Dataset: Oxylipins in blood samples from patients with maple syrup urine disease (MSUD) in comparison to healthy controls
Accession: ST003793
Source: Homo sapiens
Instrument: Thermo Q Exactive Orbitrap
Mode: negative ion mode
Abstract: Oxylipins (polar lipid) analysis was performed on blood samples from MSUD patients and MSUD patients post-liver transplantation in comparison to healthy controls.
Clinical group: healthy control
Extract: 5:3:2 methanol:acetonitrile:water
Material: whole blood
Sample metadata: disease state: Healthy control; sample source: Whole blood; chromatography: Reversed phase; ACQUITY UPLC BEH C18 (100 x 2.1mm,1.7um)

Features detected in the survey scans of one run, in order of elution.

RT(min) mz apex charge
0.62 420.742 2.7e5 -
0.62 318.512 2.5e5 -
0.62 212.020 2.5e5 -
0.62 488.729 2.3e5 -
0.62 350.758 2.3e5 -
0.62 212.059 2.2e5 -
0.62 462.727 1.8e5 -
0.62 360.787 1.7e5 -
0.62 476.703 1.7e5 -
0.62 230.900 1.5e5 -
0.62 209.066 5.5e5 -
0.62 398.823 4.8e5 -
0.62 157.051 4.5e5 -
0.62 414.797 3.8e5 -
0.62 408.852 3.4e5 -
0.62 472.756 3.0e5 -
0.62 404.768 2.9e5 -
0.62 304.906 2.7e5 -
0.62 434.904 2.5e5 -
0.62 164.071 2.1e5 -
0.62 246.942 2.0e5 -
0.62 494.674 1.7e5 -
0.62 192.975 1.6e5 -
0.63 382.849 2.8e5 -
0.63 352.755 2.8e5 -
0.63 172.829 2.2e5 -
0.63 176.935 2.1e5 -
0.63 456.782 1.8e5 -
0.63 482.785 1.7e5 -
0.63 247.093 5.7e5 -
0.63 671.084 5.0e5 -
0.63 390.954 5.0e5 -
0.63 520.869 4.4e5 -
0.63 476.905 4.4e5 -
0.63 172.985 4.3e5 -
0.63 370.896 4.3e5 -
0.63 643.113 4.2e5 -
0.63 357.030 4.1e5 -
0.63 556.846 4.0e5 -
0.63 430.962 3.8e5 -
0.63 464.908 3.8e5 -
0.63 536.843 3.7e5 -
0.63 527.971 3.7e5 -
0.63 670.732 3.4e5 -
0.63 164.947 3.3e5 -
0.63 386.870 3.3e5 -
0.63 543.945 3.1e5 -
0.63 687.056 3.1e5 -
0.63 468.936 3.0e5 -
0.63 408.968 2.9e5 -
0.63 190.038 2.9e5 -
0.63 463.979 2.8e5 -
0.63 390.975 2.7e5 -
0.63 540.872 2.6e5 -
0.63 478.701 2.5e5 -
0.63 250.833 2.5e5 -
0.63 180.921 2.3e5 -
0.63 275.018 2.3e5 -
0.63 594.801 2.2e5 -
0.63 474.753 2.2e5 -
0.64 410.977 5.3e5 -
0.64 369.022 5.2e5 -
0.64 201.038 4.9e5 -
0.64 460.930 4.9e5 -
0.64 522.866 4.8e5 -
0.64 504.895 3.8e5 -
0.64 170.832 3.8e5 -
0.64 466.939 3.7e5 -
0.64 516.858 3.7e5 -
0.64 374.979 3.4e5 -
0.64 538.840 3.2e5 -
0.64 164.956 3.1e5 -
0.64 580.824 3.1e5 -
0.64 168.835 3.1e5 -
0.64 448.933 3.1e5 -
0.64 506.892 3.1e5 -
0.64 349.045 3.0e5 -
0.64 681.069 2.9e5 -
0.64 322.804 2.9e5 -
0.64 502.882 2.8e5 -
0.64 393.007 2.7e5 -
0.64 573.964 2.5e5 -
0.64 392.950 2.3e5 -
0.64 485.915 2.2e5 -
0.64 478.884 2.1e5 -
0.64 576.814 2.0e5 -
0.64 578.828 2.0e5 -
0.64 117.018 1.6e5 -
0.64 154.918 2.7e5 -
0.64 180.930 2.5e5 -
0.64 172.027 2.5e5 -
0.64 213.017 2.4e5 -
0.64 186.078 2.3e5 -
0.64 163.027 2.1e5 -
0.65 388.996 4.7e5 -
0.65 266.808 3.0e5 -
0.65 207.014 2.6e5 -
0.65 371.024 2.3e5 -
0.65 170.892 2.3e5 -
0.65 454.695 1.8e5 -
